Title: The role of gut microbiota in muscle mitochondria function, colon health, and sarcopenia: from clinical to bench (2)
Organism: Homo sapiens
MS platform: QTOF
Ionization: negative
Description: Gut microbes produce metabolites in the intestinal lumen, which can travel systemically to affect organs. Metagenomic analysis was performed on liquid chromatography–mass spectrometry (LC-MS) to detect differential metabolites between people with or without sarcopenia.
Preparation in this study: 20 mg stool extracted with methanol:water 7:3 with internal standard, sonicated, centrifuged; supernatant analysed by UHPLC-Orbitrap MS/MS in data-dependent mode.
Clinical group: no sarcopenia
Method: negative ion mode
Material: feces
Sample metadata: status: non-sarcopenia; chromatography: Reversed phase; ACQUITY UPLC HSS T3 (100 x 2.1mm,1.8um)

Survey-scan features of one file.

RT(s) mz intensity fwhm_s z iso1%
109 143.071 3.6e3 4 1 9
112 165.042 8.2e3 3 1 8
115 141.868 4.3e3 141 - -
118 249.978 1.7e3 100 - -
121 144.045 1.8e3 5 1 18
121 225.088 2.5e3 3 - -
122 131.035 8.1e3 4 1 7
122 87.046 4.4e3 4 - -
123 218.103 1.7e4 3 1 8
127 143.865 2.8e3 142 - -
131 215.038 3.1e3 4 1 12
131 229.155 2.3e3 4 - -
136 206.046 2.7e4 3 1 8
136 178.051 6.2e3 3 1 11
136 117.035 2.0e3 3 - -
136 160.041 5.0e4 3 1 7
136 162.056 4.7e3 3 - -
136 159.032 2.3e3 3 - -
139 184.061 1.8e3 3 - -
139 195.053 4.8e4 3 1 6
139 211.047 4.6e3 3 1 7
139 180.029 2.2e3 3 - -
141 208.114 5.4e3 3 1 13
143 203.082 6.9e3 3 1 11
143 117.056 2.1e3 4 - -
144 145.051 5.0e3 3 1 7
144 251.095 2.6e3 3 - -
145 131.071 3.3e3 4 - -
146 198.033 4.5e3 3 - -
146 223.061 1.8e3 3 - -
151 145.051 2.5e3 3 - -
153 121.029 2.2e3 3 - -
154 123.045 6.0e3 3 1 8
154 129.056 2.1e3 5 - -
154 225.076 1.9e3 3 - -
156 398.167 3.8e3 3 1 21
156 434.144 3.3e3 3 1 22
156 324.022 2.5e3 3 1 17
156 461.163 2.1e3 3 - -
162 157.087 2.0e4 3 1 7
165 225.076 2.6e3 3 - -
166 223.061 2.2e3 3 - -
167 137.061 9.3e3 3 1 8
167 181.050 8.2e3 3 1 9
177 305.067 1.1e4 5 1 14
177 206.046 5.2e4 3 1 7
177 162.056 9.2e3 3 1 10
177 160.041 6.5e3 3 1 9
177 368.884 2.0e3 3 - -
177 366.886 1.8e3 3 - -
182 137.025 4.9e3 4 1 8
182 93.035 4.1e3 4 - -
182 343.923 2.6e3 3 - -
182 183.083 8.4e4 3 1 6
182 139.092 5.5e3 3 1 10
182 345.921 2.3e3 3 - -
182 182.076 2.0e3 3 - -
184 181.050 5.4e3 3 - -
184 135.046 4.2e3 3 1 10
185 229.098 4.6e3 3 1 17
185 87.046 7.7e4 3 1 3
185 159.066 3.2e3 3 - -
187 151.040 3.1e3 3 - -
187 109.030 2.6e3 4 - -
188 201.113 2.2e3 3 - -
194 245.013 1.9e3 4 - -
195 285.171 4.3e4 3 1 9
195 321.147 5.8e3 3 1 18
195 61.989 3.2e3 4 - -
195 446.011 3.0e3 2 1 15
195 348.166 3.0e3 3 1 18
196 305.070 1.1e4 3 1 10
200 207.066 1.5e4 3 1 8
200 367.907 2.6e3 3 - -
200 369.904 2.4e3 3 1 14
201 307.085 2.7e3 3 - -
201 131.071 2.0e3 3 - -
202 107.051 7.2e3 3 - -
202 345.108 2.7e3 2 1 18
202 146.062 2.3e3 3 - -
202 144.045 2.2e3 3 - -
203 377.135 9.6e3 2 1 18
203 257.129 2.6e3 3 - -
206 131.071 2.1e3 3 - -
207 589.212 2.3e3 2 1 26
207 616.231 2.1e3 3 1 33
212 190.051 1.3e5 3 1 7
212 146.062 4.8e4 3 1 7
212 144.045 5.5e3 3 1 10
212 131.038 3.4e3 3 - -
212 350.892 2.3e3 3 - -
212 352.889 2.2e3 3 - -
212 128.051 1.7e3 3 - -
213 225.113 2.5e3 5 - -
213 209.046 1.8e3 10 - -
214 415.187 3.2e3 3 1 20
215 159.066 1.5e4 3 1 6
215 115.077 3.0e3 3 - -
215 285.171 1.8e3 3 - -
216 119.053 1.8e3 21 - -
217 145.087 3.4e3 18 - -
219 333.097 1.4e4 3 1 13
219 207.066 1.5e4 3 1 10
219 331.931 6.1e3 3 1 12
219 313.071 2.7e3 3 1 23
219 301.071 2.2e3 3 1 22
219 369.904 2.2e3 3 - -
219 367.908 2.1e3 3 - -
220 165.056 9.5e4 3 1 6
220 321.145 5.6e3 3 1 19
221 379.179 4.6e3 3 1 16
221 325.897 3.6e3 3 1 12
221 357.122 1.9e3 3 - -
221 259.144 1.7e3 3 - -
222 241.108 3.3e3 3 - -
222 227.129 2.8e3 3 - -
225 468.245 4.2e3 2 1 23
226 173.082 5.4e3 3 1 8
226 311.149 3.7e3 3 1 15
231 283.155 2.4e3 3 1 18
232 331.121 1.2e4 4 - -
232 209.082 2.4e3 3 - -
233 217.003 2.5e3 23 - -
234 309.134 2.3e3 6 1 19
235 333.098 3.0e4 3 1 15
235 167.035 1.3e4 3 1 8
235 396.093 7.0e3 3 1 17
235 493.938 4.4e3 3 1 16
235 152.011 4.2e3 3 - -
235 369.073 2.6e3 3 1 19
235 457.964 1.9e3 2 - -
236 331.083 7.2e3 4 1 16
236 164.836 2.2e3 136 - -
237 165.056 4.7e5 3 1 6
237 121.066 5.2e4 3 1 6
237 331.119 4.3e4 2 1 14
237 119.050 1.5e4 3 1 9
237 325.897 1.2e4 3 1 9
237 197.808 1.1e4 207 - -
237 106.043 8.0e3 3 - -
237 160.842 7.9e3 206 - -
237 210.041 4.2e3 3 1 11
237 353.100 3.1e3 3 1 20
237 329.890 2.6e3 3 1 13
237 250.033 2.4e3 3 - -
237 329.102 2.1e3 3 1 21
237 195.811 8.9e3 208 - -
237 162.839 6.4e3 207 - -
237 199.805 4.8e3 208 - -
237 455.982 2.7e3 3 1 24
238 187.007 3.1e3 4 - -
240 98.067 8.5e4 3 1 4
240 156.072 6.6e4 3 1 6
240 112.082 6.1e3 3 1 8
240 97.060 2.8e3 3 - -
240 155.065 2.0e3 4 - -
240 318.910 1.9e3 3 - -
241 347.150 1.7e4 3 1 15
241 408.129 4.0e3 4 1 16
241 410.145 3.1e3 3 1 22
241 345.134 2.3e3 4 1 16
242 392.098 2.5e3 3 1 21
242 193.050 1.9e3 3 - -
242 329.102 3.3e3 4 1 19
243 387.238 2.9e3 3 1 22
243 406.113 2.6e3 4 - -
244 220.061 1.3e4 4 1 9
244 423.118 1.7e3 3 1 29
244 146.061 1.7e3 4 - -
245 204.067 6.5e4 3 1 7
245 144.045 6.8e3 3 1 12
245 158.061 6.4e3 3 1 15
245 328.930 2.7e3 3 1 15
245 128.051 2.3e3 4 1 18
245 249.051 2.1e3 3 - -
246 567.313 2.1e3 3 1 28
247 101.061 3.5e4 3 1 5
249 335.161 2.9e3 5 1 24
249 259.145 2.3e3 5 1 16
249 143.865 1.9e3 11 - -
250 141.868 2.9e3 19 - -
252 347.113 2.0e3 3 1 20
252 265.108 2.8e3 3 1 17
252 310.129 2.2e3 3 1 27
257 101.061 8.0e4 3 1 4
257 345.134 3.5e4 3 1 14
257 406.114 4.4e3 3 1 22
257 408.129 4.1e3 3 1 20
257 310.129 2.8e3 3 1 20
258 343.118 3.2e3 3 1 21
259 363.108 6.6e3 3 1 17
259 243.030 5.8e3 8 1 13
259 361.092 2.7e3 3 1 19
259 197.045 1.9e3 3 - -
260 165.072 1.9e4 3 1 8
260 121.082 1.3e4 3 1 8
261 246.075 3.6e3 6 2 27
263 303.134 2.0e3 4 1 18
263 265.108 1.7e3 3 - -
263 335.161 2.6e3 3 1 24
